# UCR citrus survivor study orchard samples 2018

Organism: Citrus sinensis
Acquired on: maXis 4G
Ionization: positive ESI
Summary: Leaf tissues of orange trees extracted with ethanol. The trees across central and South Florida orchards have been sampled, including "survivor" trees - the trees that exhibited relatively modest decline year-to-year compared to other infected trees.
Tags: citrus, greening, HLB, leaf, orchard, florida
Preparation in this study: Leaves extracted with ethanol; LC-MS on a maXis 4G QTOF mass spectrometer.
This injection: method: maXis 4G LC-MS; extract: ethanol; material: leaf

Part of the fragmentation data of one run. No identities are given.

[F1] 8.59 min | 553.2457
177.0533; 9 / 324.2586; 8 / 379.1942; 7 / 389.0846; 7 / 393.2088; 16 / 407.2256; 9 / 437.2040; 14 / 481.2541; 7 / 525.2545; 17 / 553.2441; 100

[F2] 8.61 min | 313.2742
152.0295; 18 / 165.0724; 15 / 185.0578; 23 / 193.0818; 13 / 198.0542; 22 / 214.0667; 22 / 229.0858; 18 / 257.0702; 13 / 294.0843; 25 / 313.2760; 100

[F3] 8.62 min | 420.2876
137.0024; 10 / 183.0420; 35 / 218.0087; 8 / 310.1412; 9 / 313.1048; 9 / 321.2276; 9 / 332.1782; 8 / 361.0906; 11 / 418.2674; 36 / 420.2910; 100

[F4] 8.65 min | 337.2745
81.0660; 9 / 97.1001; 15 / 107.0843; 10 / 123.0794; 10 / 137.1320; 11 / 190.0363; 9 / 193.0734; 10 / 209.0730; 13 / 305.0826; 9 / 337.2762; 100

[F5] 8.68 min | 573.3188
81.0310; 30 / 125.0590; 22 / 243.1734; 98 / 313.1830; 30 / 331.0471; 26 / 345.2368; 100 / 346.2553; 25 / 349.1461; 79 / 441.1116; 35 / 455.2070; 22

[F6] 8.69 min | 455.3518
116.9880; 19 / 123.0441; 20 / 147.1150; 31 / 159.0340; 26 / 163.1473; 19 / 189.1649; 29 / 229.0848; 100 / 230.0936; 53 / 385.1702; 22 / 455.3482; 58

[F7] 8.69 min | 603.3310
81.0324; 32 / 125.0573; 27 / 143.0668; 18 / 243.1736; 25 / 244.1779; 30 / 281.0804; 40 / 345.2413; 50 / 346.2440; 23 / 349.1455; 100 / 350.1393; 39

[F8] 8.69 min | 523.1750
166.0901; 7 / 229.0865; 13 / 265.0842; 100 / 266.0866; 10 / 268.0753; 6 / 281.0838; 26 / 283.1039; 7 / 299.0916; 6 / 388.6733; 6 / 521.3411; 8

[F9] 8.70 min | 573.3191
143.0775; 10 / 243.1703; 32 / 267.0898; 10 / 313.1858; 19 / 344.8997; 9 / 345.2421; 100 / 346.2439; 36 / 347.2412; 12 / 349.1450; 71 / 371.2283; 12

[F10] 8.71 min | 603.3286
125.0568; 64 / 149.0964; 24 / 243.1725; 70 / 244.1698; 25 / 275.0542; 17 / 345.2425; 87 / 346.2531; 38 / 349.1386; 100 / 417.1125; 23 / 487.1694; 18

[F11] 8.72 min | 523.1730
189.0552; 19 / 265.0893; 100 / 266.0829; 36 / 267.1086; 25 / 280.1308; 26 / 281.0788; 72 / 300.0691; 20 / 375.9476; 20 / 389.1264; 21 / 521.3444; 23

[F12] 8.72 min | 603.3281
173.0976; 16 / 233.1530; 15 / 243.1728; 15 / 281.0833; 15 / 327.1691; 16 / 345.2389; 80 / 346.2444; 23 / 349.1430; 100 / 350.1466; 17 / 446.2041; 16

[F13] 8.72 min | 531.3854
93.0584; 7 / 177.0376; 8 / 197.0788; 11 / 216.9532; 7 / 302.2468; 7 / 305.0503; 8 / 308.0078; 7 / 335.1625; 8 / 410.1875; 8 / 531.3910; 100

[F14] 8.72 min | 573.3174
81.0312; 36 / 125.0565; 27 / 166.0655; 10 / 243.1701; 29 / 260.0986; 9 / 345.2427; 100 / 346.2450; 28 / 349.0649; 11 / 349.1425; 53 / 361.0634; 12

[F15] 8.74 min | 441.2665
155.0102; 32 / 183.0418; 69 / 273.0791; 16 / 313.2751; 83 / 314.2805; 25 / 319.1933; 14 / 337.2059; 16 / 393.2296; 18 / 421.2719; 19 / 441.2644; 100

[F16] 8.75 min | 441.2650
127.0158; 11 / 137.0570; 11 / 183.0438; 68 / 201.0515; 11 / 273.0775; 16 / 313.2736; 45 / 337.2082; 19 / 421.2745; 16 / 439.2442; 11 / 441.2661; 100

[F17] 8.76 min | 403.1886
163.1464; 6 / 185.0931; 9 / 231.0748; 6 / 281.0679; 6 / 334.1186; 10 / 335.1215; 9 / 373.0859; 12 / 401.1776; 7 / 401.3170; 6 / 403.1930; 100

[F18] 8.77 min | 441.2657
98.9829; 7 / 155.0115; 11 / 183.0420; 50 / 273.0757; 11 / 313.2742; 46 / 314.2791; 11 / 337.2065; 12 / 393.2308; 9 / 421.2715; 7 / 441.2653; 100

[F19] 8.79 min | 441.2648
98.9839; 9 / 127.0162; 8 / 155.0121; 8 / 183.0427; 92 / 273.0784; 12 / 313.2744; 85 / 314.2775; 12 / 337.2046; 10 / 393.2313; 9 / 441.2639; 100

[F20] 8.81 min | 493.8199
251.0719; 4 / 265.0825; 7 / 266.0886; 2 / 267.1011; 3 / 310.2000; 2 / 366.7425; 3 / 374.2455; 2 / 479.8185; 3 / 480.3197; 2 / 493.8203; 100

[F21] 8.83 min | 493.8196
251.0695; 4 / 265.0815; 7 / 266.0886; 3 / 267.0997; 5 / 267.1273; 2 / 293.6931; 2 / 423.2777; 7 / 479.8250; 4 / 480.3267; 3 / 493.8202; 100

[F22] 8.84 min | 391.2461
116.0590; 6 / 121.1047; 7 / 158.1071; 5 / 313.0668; 6 / 331.0822; 6 / 349.1414; 21 / 350.1423; 9 / 374.0984; 5 / 389.1236; 36 / 391.2447; 100

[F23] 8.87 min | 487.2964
148.9980; 49 / 229.0851; 25 / 263.0480; 53 / 264.0502; 25 / 319.1071; 55 / 375.1724; 97 / 376.1736; 21 / 431.2344; 100 / 432.2389; 37 / 487.2942; 95

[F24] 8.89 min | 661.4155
222.1086; 13 / 321.1983; 5 / 377.2082; 9 / 403.1885; 8 / 476.2627; 7 / 503.1337; 4 / 589.3551; 12 / 590.3522; 5 / 607.2634; 5 / 661.4167; 100

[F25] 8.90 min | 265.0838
97.9905; 10 / 159.0486; 13 / 177.0525; 24 / 217.0703; 13 / 237.0716; 13 / 255.1080; 12 / 257.0606; 13 / 259.0997; 10 / 259.8707; 13 / 265.0872; 100

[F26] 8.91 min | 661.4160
229.0826; 75 / 281.0775; 85 / 337.2697; 100 / 349.1370; 67 / 349.9409; 69 / 377.2017; 74 / 423.0858; 69 / 432.2792; 75 / 492.7284; 72 / 535.3178; 68

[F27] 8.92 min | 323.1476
211.0732; 18 / 213.0511; 9 / 241.0497; 10 / 255.0664; 8 / 281.0360; 7 / 281.0798; 47 / 282.0838; 11 / 299.0930; 7 / 321.1578; 8 / 323.1477; 100

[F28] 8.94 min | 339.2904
149.1322; 14 / 200.0463; 18 / 203.1400; 17 / 209.0838; 16 / 229.0880; 18 / 291.0849; 15 / 297.2956; 18 / 315.1035; 14 / 337.2499; 14 / 339.2927; 100

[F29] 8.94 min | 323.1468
217.0511; 8 / 241.0830; 9 / 255.0597; 7 / 259.0948; 8 / 280.1700; 7 / 281.0732; 42 / 282.0834; 7 / 297.1162; 11 / 299.1076; 7 / 323.1494; 100

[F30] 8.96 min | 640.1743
479.1459; 19 / 494.1533; 29 / 495.1630; 21 / 506.1127; 22 / 594.1642; 100 / 596.1808; 33 / 597.1741; 27 / 637.2609; 30 / 638.2659; 24 / 640.1786; 22

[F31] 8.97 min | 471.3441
106.9542; 8 / 213.0773; 9 / 213.1213; 9 / 229.0881; 43 / 276.0927; 8 / 321.0665; 11 / 321.2801; 8 / 345.2139; 9 / 403.2645; 7 / 471.3456; 100

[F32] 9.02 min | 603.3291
243.1704; 24 / 345.2441; 26 / 349.1406; 43 / 417.1689; 21 / 431.1809; 22 / 446.2093; 27 / 447.2103; 33 / 474.2099; 21 / 520.2339; 19 / 547.2351; 100

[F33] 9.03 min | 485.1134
189.1614; 33 / 228.1109; 25 / 229.0873; 55 / 230.0842; 26 / 259.0949; 100 / 265.1482; 27 / 339.2841; 27 / 375.1786; 41 / 483.2632; 25 / 483.3311; 37

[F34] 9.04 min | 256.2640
88.0754; 6 / 161.0601; 5 / 189.0543; 11 / 205.0473; 6 / 217.0501; 8 / 227.0713; 5 / 229.0491; 17 / 229.0863; 4 / 244.0765; 4 / 256.2635; 100

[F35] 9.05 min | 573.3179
81.0315; 18 / 125.0591; 31 / 203.1795; 14 / 213.0530; 19 / 244.1699; 15 / 259.0972; 13 / 342.1145; 16 / 345.2435; 100 / 346.2457; 44 / 349.1456; 82

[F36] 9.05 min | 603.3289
349.1386; 9 / 419.2238; 11 / 446.2086; 16 / 447.2167; 18 / 474.2054; 15 / 475.2101; 15 / 519.2343; 19 / 547.2350; 100 / 548.2382; 29 / 579.2585; 11

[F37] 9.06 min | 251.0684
95.0865; 10 / 103.0392; 10 / 103.9493; 12 / 113.0602; 10 / 176.0841; 8 / 181.0903; 9 / 191.0621; 11 / 193.1153; 10 / 195.0660; 24 / 251.0703; 100

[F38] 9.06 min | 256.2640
173.0606; 10 / 189.0546; 17 / 201.0538; 8 / 205.0493; 24 / 217.0511; 27 / 217.0857; 10 / 227.0704; 24 / 229.0489; 57 / 244.0704; 10 / 256.2629; 100

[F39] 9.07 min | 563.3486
93.0697; 16 / 109.0956; 9 / 152.0945; 12 / 165.9687; 9 / 265.2565; 11 / 303.1971; 10 / 433.1015; 12 / 452.7587; 11 / 492.8922; 9 / 563.3511; 100

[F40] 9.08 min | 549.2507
405.2076; 6 / 420.2346; 7 / 421.2418; 10 / 433.2255; 4 / 447.2186; 4 / 461.1994; 5 / 493.2656; 6 / 521.2536; 21 / 522.2543; 9 / 549.2503; 100

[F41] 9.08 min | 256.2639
189.0541; 19 / 201.0580; 21 / 205.0490; 44 / 213.0522; 31 / 217.0482; 45 / 226.0660; 15 / 227.0696; 54 / 229.0493; 100 / 244.0756; 18 / 256.2650; 59

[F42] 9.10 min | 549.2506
265.0839; 9 / 323.1464; 14 / 391.1955; 7 / 411.3668; 7 / 419.2167; 7 / 421.2421; 19 / 433.2033; 10 / 461.1940; 11 / 521.2438; 14 / 549.2512; 100

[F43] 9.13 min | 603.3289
81.0316; 18 / 121.1024; 23 / 125.0540; 23 / 243.1750; 20 / 281.0804; 44 / 345.2406; 100 / 349.1443; 100 / 361.0632; 20 / 419.2277; 18 / 601.2750; 23

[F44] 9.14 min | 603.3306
81.0324; 16 / 125.0561; 18 / 183.1024; 15 / 244.1879; 13 / 281.0784; 14 / 345.2432; 81 / 349.1424; 100 / 350.1458; 13 / 474.2009; 32 / 547.2371; 21

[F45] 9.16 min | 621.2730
433.2004; 9 / 446.2136; 8 / 447.2136; 10 / 448.2195; 7 / 520.2386; 11 / 521.2533; 10 / 547.2338; 15 / 548.2400; 12 / 593.2659; 8 / 621.2727; 100

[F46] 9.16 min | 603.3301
81.0324; 29 / 119.0831; 17 / 125.0538; 23 / 154.9482; 15 / 243.1716; 34 / 285.1221; 16 / 345.2380; 100 / 346.2509; 55 / 349.1422; 83 / 547.2228; 16

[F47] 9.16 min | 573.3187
81.0305; 27 / 95.0842; 18 / 125.0603; 35 / 193.1224; 19 / 211.1481; 20 / 243.1712; 43 / 345.2440; 68 / 346.2413; 22 / 349.1424; 100 / 571.2336; 25

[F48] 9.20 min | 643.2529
309.8701; 10 / 313.2057; 9 / 356.1393; 12 / 413.1948; 20 / 423.0579; 12 / 525.2265; 14 / 526.2416; 8 / 553.2219; 100 / 554.2260; 25 / 643.2537; 49

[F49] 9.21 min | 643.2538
163.1486; 18 / 313.2124; 16 / 335.1036; 13 / 403.1922; 16 / 525.2374; 36 / 553.2217; 100 / 554.2254; 31 / 598.2035; 13 / 640.3161; 16 / 643.2546; 75

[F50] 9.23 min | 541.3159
141.0215; 11 / 148.0736; 9 / 209.0778; 15 / 223.0935; 9 / 237.1123; 9 / 281.0775; 66 / 282.0814; 12 / 339.1050; 12 / 373.1281; 17 / 541.3159; 100

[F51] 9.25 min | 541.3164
209.0808; 7 / 211.0839; 7 / 237.1096; 7 / 281.0800; 57 / 282.0835; 12 / 295.1633; 7 / 299.0823; 24 / 309.1846; 8 / 373.1362; 16 / 541.3168; 100

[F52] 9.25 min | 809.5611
79.0552; 2 / 99.0800; 2 / 132.0476; 1 / 390.0471; 2 / 449.1810; 2 / 490.2598; 2 / 524.5529; 2 / 625.4362; 2 / 626.4507; 2 / 809.5595; 100

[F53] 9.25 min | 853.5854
195.1045; 5 / 245.1205; 5 / 264.8910; 4 / 400.0214; 5 / 506.6710; 4 / 689.1285; 7 / 791.1610; 5 / 808.0056; 5 / 849.6350; 6 / 853.5839; 100

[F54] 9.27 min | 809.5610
81.0698; 2 / 102.0512; 1 / 293.1898; 1 / 295.1579; 2 / 331.0442; 1 / 419.0870; 1 / 466.3461; 1 / 475.2910; 1 / 479.3536; 2 / 809.5634; 100

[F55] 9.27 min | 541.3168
165.0557; 18 / 193.0834; 15 / 209.0826; 16 / 210.0866; 13 / 265.1422; 12 / 281.0806; 100 / 282.0829; 13 / 300.0861; 13 / 336.1306; 14 / 541.3220; 84

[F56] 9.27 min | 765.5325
120.9686; 2 / 207.0804; 2 / 237.1093; 2 / 281.0786; 2 / 390.0771; 2 / 401.1321; 2 / 490.7857; 2 / 529.2925; 2 / 762.5010; 3 / 765.5329; 100

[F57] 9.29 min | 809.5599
141.0895; 7 / 149.1020; 6 / 224.9001; 8 / 291.2018; 6 / 304.0409; 6 / 349.1343; 6 / 468.1088; 6 / 479.3551; 7 / 798.1758; 7 / 809.5618; 100

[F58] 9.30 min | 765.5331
177.0123; 3 / 281.0901; 3 / 337.2757; 5 / 380.2234; 3 / 382.0815; 3 / 425.2749; 3 / 457.2284; 4 / 519.7769; 3 / 762.4957; 13 / 765.5315; 100

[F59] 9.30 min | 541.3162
223.0960; 12 / 281.0776; 83 / 282.0853; 16 / 299.0909; 12 / 373.1311; 43 / 374.1349; 13 / 497.2784; 28 / 498.2826; 12 / 498.4788; 11 / 541.3165; 100

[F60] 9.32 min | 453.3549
163.1490; 6 / 179.0656; 4 / 229.0329; 4 / 229.0812; 7 / 235.0971; 6 / 249.1181; 4 / 399.1261; 4 / 411.1098; 4 / 421.3420; 5 / 453.3550; 100

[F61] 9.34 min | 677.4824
151.1101; 1 / 349.1397; 2 / 433.2750; 1 / 434.3315; 1 / 453.3617; 1 / 500.8319; 4 / 501.3307; 3 / 501.8240; 2 / 511.3019; 1 / 677.4816; 100

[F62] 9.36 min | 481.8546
86.0966; 92 / 199.1856; 12 / 227.1707; 32 / 243.1009; 12 / 251.0673; 100 / 252.0674; 13 / 262.9344; 13 / 284.1941; 30 / 340.2588; 13 / 479.3474; 11

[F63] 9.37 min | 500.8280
317.2063; 2 / 345.7399; 2 / 373.7463; 4 / 374.2532; 2 / 387.7468; 2 / 430.2881; 3 / 430.7908; 2 / 486.8261; 3 / 487.3294; 3 / 500.8268; 100

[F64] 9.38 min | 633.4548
133.0881; 2 / 202.1317; 2 / 335.1259; 2 / 336.1362; 3 / 349.1514; 2 / 403.1997; 2 / 421.0867; 2 / 500.8304; 4 / 503.8302; 4 / 633.4548; 100

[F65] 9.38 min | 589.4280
81.0308; 1 / 243.1697; 2 / 265.0906; 1 / 345.2372; 4 / 346.2404; 2 / 349.1407; 5 / 350.1582; 1 / 417.1100; 2 / 587.2833; 1 / 589.4292; 100

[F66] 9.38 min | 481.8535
86.0997; 28 / 243.1004; 10 / 251.0682; 100 / 252.0765; 22 / 259.0945; 15 / 269.0801; 45 / 391.3191; 10 / 411.0793; 10 / 479.2750; 12 / 479.3424; 27

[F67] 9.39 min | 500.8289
223.1354; 13 / 237.1304; 15 / 255.1600; 14 / 259.0963; 26 / 295.1904; 12 / 317.1079; 13 / 351.0222; 15 / 435.2686; 13 / 486.8271; 17 / 500.8252; 100

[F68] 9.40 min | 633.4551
112.9920; 12 / 229.0865; 13 / 298.1478; 14 / 335.1809; 14 / 404.1790; 19 / 406.2214; 16 / 473.5720; 15 / 521.1486; 13 / 577.3003; 16 / 633.4586; 100

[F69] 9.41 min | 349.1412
123.1139; 74 / 125.0960; 81 / 140.8961; 81 / 169.0902; 68 / 181.0831; 70 / 190.9982; 60 / 203.9766; 92 / 297.1030; 74 / 327.9118; 60 / 347.2247; 100

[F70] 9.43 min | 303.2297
93.0596; 13 / 175.0623; 14 / 189.0641; 18 / 222.9609; 12 / 241.1427; 15 / 258.0863; 17 / 263.0658; 17 / 265.0747; 21 / 295.1728; 16 / 303.2316; 100

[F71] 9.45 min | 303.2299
101.0606; 81 / 111.0451; 71 / 114.9790; 77 / 145.1036; 85 / 193.9985; 67 / 211.0991; 65 / 233.1013; 65 / 244.0472; 100 / 244.1803; 69 / 281.0817; 69

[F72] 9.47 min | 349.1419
173.1284; 9 / 209.0772; 8 / 230.0952; 8 / 267.0382; 6 / 275.0779; 6 / 280.1257; 8 / 293.1310; 6 / 314.2100; 11 / 347.3010; 6 / 349.1388; 100

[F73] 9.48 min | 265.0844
156.1034; 11 / 174.0213; 18 / 195.0562; 13 / 212.1516; 12 / 224.1618; 12 / 224.9836; 12 / 229.0911; 12 / 247.2373; 12 / 249.0401; 14 / 265.0834; 100

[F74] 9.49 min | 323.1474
125.1342; 7 / 207.0885; 6 / 213.0855; 6 / 226.0610; 7 / 243.0629; 6 / 255.0704; 11 / 281.0819; 36 / 299.0945; 26 / 302.1612; 7 / 323.1479; 100

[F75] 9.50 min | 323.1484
129.0695; 10 / 183.0802; 14 / 187.0808; 11 / 239.0693; 12 / 254.0766; 12 / 255.0638; 20 / 271.0946; 16 / 281.0781; 68 / 297.1160; 19 / 323.1489; 100

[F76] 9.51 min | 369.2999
97.1023; 6 / 139.1101; 5 / 140.0800; 4 / 145.0515; 4 / 229.0902; 4 / 273.0795; 4 / 303.0630; 7 / 348.0399; 5 / 367.1745; 11 / 369.2978; 100

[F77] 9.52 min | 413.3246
80.9477; 20 / 111.1145; 17 / 207.1712; 21 / 213.0577; 17 / 371.0489; 19 / 382.9468; 23 / 411.1079; 24 / 411.2025; 20 / 411.3249; 21 / 413.3190; 100

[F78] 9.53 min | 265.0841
98.9172; 11 / 134.0626; 23 / 136.9301; 11 / 177.9928; 11 / 200.0652; 12 / 218.0481; 11 / 218.0677; 11 / 231.1207; 11 / 248.1289; 11 / 265.0873; 100

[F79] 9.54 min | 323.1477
123.0408; 8 / 182.0738; 8 / 213.0544; 10 / 229.0482; 11 / 239.0678; 9 / 241.0513; 12 / 255.0705; 12 / 281.0786; 30 / 299.0758; 10 / 323.1504; 100

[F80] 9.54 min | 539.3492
83.0745; 8 / 281.0796; 100 / 282.0821; 22 / 283.2676; 28 / 299.0948; 12 / 300.0949; 8 / 426.1429; 7 / 487.4571; 8 / 537.3158; 18 / 539.3531; 98

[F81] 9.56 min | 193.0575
133.0367; 31 / 134.0208; 35 / 135.0429; 100 / 141.0168; 38 / 153.0712; 31 / 159.9982; 31 / 170.0458; 31 / 179.0497; 46 / 185.0609; 30 / 191.0517; 35

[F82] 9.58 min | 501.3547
95.0834; 10 / 157.0571; 17 / 235.0744; 11 / 259.0990; 26 / 261.1078; 19 / 290.0195; 10 / 457.3798; 11 / 466.8810; 13 / 499.2589; 20 / 501.3552; 100

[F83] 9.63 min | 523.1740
109.0188; 14 / 120.9953; 13 / 265.0508; 15 / 265.0872; 100 / 267.0974; 30 / 281.0812; 36 / 317.1617; 14 / 323.1102; 13 / 323.1515; 25 / 507.3273; 14

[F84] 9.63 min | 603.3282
125.0572; 28 / 156.1071; 14 / 165.0902; 17 / 243.1714; 41 / 244.1760; 40 / 281.0759; 21 / 345.2366; 58 / 349.1443; 100 / 401.1251; 18 / 418.1950; 16

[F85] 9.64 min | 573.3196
81.0322; 24 / 125.0576; 30 / 197.0746; 14 / 213.0554; 14 / 243.1699; 30 / 345.0343; 15 / 345.2426; 100 / 346.2471; 33 / 349.1430; 45 / 571.2720; 18

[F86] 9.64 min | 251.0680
131.0004; 8 / 141.0215; 9 / 157.0096; 7 / 161.0986; 7 / 165.1095; 10 / 189.0223; 8 / 195.0653; 18 / 196.9799; 8 / 240.0597; 8 / 251.0695; 100

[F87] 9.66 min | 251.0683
85.1019; 9 / 97.9903; 11 / 105.9510; 13 / 135.0872; 14 / 166.0852; 13 / 178.0553; 11 / 194.8594; 11 / 195.0647; 25 / 218.0711; 11 / 251.0703; 100

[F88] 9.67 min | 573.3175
125.0572; 28 / 243.1791; 23 / 248.1035; 17 / 269.0791; 23 / 345.2412; 100 / 346.2431; 28 / 349.1419; 43 / 372.9388; 14 / 570.2303; 38 / 571.2469; 18

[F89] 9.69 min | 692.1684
223.0919; 18 / 265.1081; 18 / 277.2537; 22 / 281.1153; 18 / 415.1245; 19 / 443.9525; 19 / 598.1306; 28 / 618.1608; 23 / 661.1320; 19 / 692.1745; 100

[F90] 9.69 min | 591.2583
349.1347; 7 / 429.1993; 6 / 446.2394; 7 / 473.2404; 12 / 474.2363; 10 / 487.2490; 19 / 488.2498; 9 / 531.2410; 14 / 532.2490; 9 / 591.2610; 100

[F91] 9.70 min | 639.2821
407.2236; 12 / 420.2312; 15 / 451.2145; 52 / 466.2397; 19 / 521.2579; 15 / 523.2332; 18 / 538.2584; 14 / 565.2469; 23 / 582.3749; 13 / 639.2812; 100

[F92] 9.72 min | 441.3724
81.0701; 36 / 123.0436; 43 / 123.1153; 41 / 137.1298; 60 / 203.1804; 43 / 205.1952; 48 / 423.3641; 65 / 427.3514; 47 / 439.3583; 58 / 441.3767; 100

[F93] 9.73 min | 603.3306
181.1197; 28 / 243.1723; 43 / 244.1751; 24 / 259.0897; 22 / 345.2430; 84 / 346.2162; 26 / 349.1441; 100 / 350.1418; 24 / 381.1073; 17 / 600.3906; 19

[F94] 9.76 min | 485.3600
95.0518; 19 / 230.0854; 17 / 245.1145; 16 / 259.0963; 47 / 260.0989; 29 / 286.0424; 16 / 370.0948; 18 / 482.2372; 20 / 483.3021; 16 / 485.3599; 100

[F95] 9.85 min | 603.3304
243.1707; 29 / 345.2365; 64 / 346.2422; 23 / 349.1413; 100 / 350.1489; 20 / 464.1813; 14 / 548.2357; 33 / 600.3809; 15 / 601.3086; 15 / 601.4290; 15

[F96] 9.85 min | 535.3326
177.0920; 15 / 180.0791; 23 / 196.1103; 41 / 197.1216; 19 / 252.1657; 48 / 281.0783; 100 / 282.0812; 14 / 282.2782; 16 / 289.1082; 21 / 427.1363; 17

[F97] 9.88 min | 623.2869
461.2021; 12 / 478.2392; 11 / 485.2433; 10 / 489.2312; 16 / 531.2311; 20 / 550.2559; 22 / 551.2600; 14 / 559.2337; 25 / 605.2762; 14 / 623.2906; 100

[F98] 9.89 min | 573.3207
81.0308; 25 / 142.9135; 11 / 171.1033; 9 / 177.0565; 12 / 243.1726; 14 / 269.0813; 10 / 345.2355; 100 / 346.2423; 55 / 349.1400; 41 / 571.3091; 12

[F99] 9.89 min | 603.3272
179.0730; 18 / 191.0669; 17 / 243.1735; 23 / 331.1314; 18 / 345.2404; 57 / 349.1423; 100 / 365.9297; 17 / 385.9944; 17 / 561.9852; 18 / 601.3629; 31

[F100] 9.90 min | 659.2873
139.0658; 7 / 272.8067; 8 / 397.1112; 9 / 403.2136; 9 / 502.2508; 9 / 521.2878; 7 / 576.2523; 8 / 604.2066; 9 / 610.1619; 13 / 659.2862; 100

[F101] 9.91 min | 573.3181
81.0305; 46 / 123.0412; 28 / 125.0579; 72 / 149.1342; 22 / 243.1712; 22 / 278.0709; 26 / 345.2384; 100 / 346.2450; 70 / 349.1431; 37 / 446.3216; 20

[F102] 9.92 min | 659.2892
122.0693; 15 / 195.1017; 12 / 244.1794; 13 / 253.1651; 15 / 313.2132; 16 / 323.0851; 12 / 391.0588; 12 / 404.3144; 13 / 534.4875; 32 / 659.2894; 100

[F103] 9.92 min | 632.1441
132.0928; 14 / 259.0928; 11 / 284.0972; 8 / 313.2004; 14 / 331.2150; 36 / 337.0240; 9 / 551.4294; 19 / 569.2881; 9 / 581.2319; 11 / 632.1487; 100

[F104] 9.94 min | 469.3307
115.0744; 10 / 177.0900; 10 / 184.8622; 9 / 187.0370; 62 / 205.0479; 10 / 240.1772; 11 / 416.3655; 11 / 458.7560; 11 / 467.3049; 15 / 469.3353; 100

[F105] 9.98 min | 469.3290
143.9932; 8 / 177.0463; 11 / 187.0392; 18 / 229.0864; 23 / 243.1276; 10 / 306.9395; 10 / 338.2145; 8 / 433.3672; 9 / 467.3446; 8 / 469.3239; 100

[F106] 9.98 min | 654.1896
492.1032; 16 / 494.1537; 48 / 495.1535; 15 / 496.1535; 21 / 506.1140; 23 / 508.1154; 13 / 594.1685; 100 / 595.1710; 35 / 596.1718; 34 / 654.1857; 32

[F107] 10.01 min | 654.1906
492.0998; 17 / 494.1548; 48 / 495.1546; 12 / 496.1510; 22 / 506.1157; 16 / 594.1709; 100 / 595.1725; 37 / 596.1683; 51 / 597.1766; 17 / 654.1915; 52

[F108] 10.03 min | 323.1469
203.0369; 14 / 217.0539; 11 / 239.0738; 22 / 239.1175; 9 / 241.0495; 17 / 255.0654; 16 / 271.0959; 18 / 281.0758; 20 / 321.1797; 12 / 323.1460; 100

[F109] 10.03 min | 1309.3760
494.1537; 13 / 496.1534; 5 / 594.1691; 100 / 595.1721; 37 / 596.1686; 49 / 597.1696; 15 / 654.1904; 80 / 655.1939; 33 / 656.1893; 36 / 657.1932; 12

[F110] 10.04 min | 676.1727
349.1453; 7 / 554.5137; 5 / 600.1562; 35 / 601.1519; 12 / 602.1540; 17 / 644.1481; 17 / 645.1499; 15 / 646.1457; 12 / 673.1622; 4 / 676.1713; 100

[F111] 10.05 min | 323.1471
171.0417; 15 / 205.0866; 10 / 227.0697; 11 / 239.0718; 10 / 241.0481; 12 / 253.0844; 11 / 281.0787; 42 / 297.1117; 23 / 299.0894; 15 / 323.1444; 100

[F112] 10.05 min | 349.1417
135.0823; 12 / 207.1395; 8 / 217.1980; 9 / 223.2114; 10 / 229.0736; 9 / 233.1115; 10 / 245.0483; 9 / 258.9720; 9 / 347.0915; 9 / 349.1461; 100

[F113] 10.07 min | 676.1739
251.0647; 13 / 349.1404; 56 / 350.1374; 12 / 600.1764; 36 / 601.1652; 34 / 602.1451; 16 / 644.1395; 18 / 645.1558; 12 / 674.6572; 14 / 676.1720; 100

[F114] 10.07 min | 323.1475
205.0597; 8 / 211.0744; 11 / 213.0498; 10 / 237.1131; 8 / 239.0710; 7 / 255.0638; 10 / 281.0791; 26 / 282.0789; 8 / 321.1672; 7 / 323.1489; 100

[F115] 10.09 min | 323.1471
138.8526; 8 / 181.0683; 6 / 210.0591; 6 / 239.0696; 8 / 244.0816; 6 / 281.0944; 8 / 297.1134; 28 / 301.0968; 6 / 321.1805; 8 / 323.1465; 100

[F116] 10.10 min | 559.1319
123.0421; 6 / 147.1158; 7 / 205.8459; 6 / 225.0393; 6 / 231.0959; 7 / 277.0284; 7 / 301.1930; 7 / 442.1571; 6 / 557.3828; 10 / 559.1334; 100

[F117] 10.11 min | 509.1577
251.0679; 70 / 265.0851; 55 / 266.0927; 16 / 269.0831; 28 / 281.0805; 100 / 282.0810; 30 / 283.1194; 13 / 299.0916; 20 / 300.0927; 15 / 465.3778; 19

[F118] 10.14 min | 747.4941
95.0880; 17 / 148.9992; 52 / 200.1516; 15 / 308.2899; 19 / 346.0927; 12 / 460.0764; 14 / 485.2713; 12 / 744.4199; 13 / 745.3777; 15 / 747.4854; 100
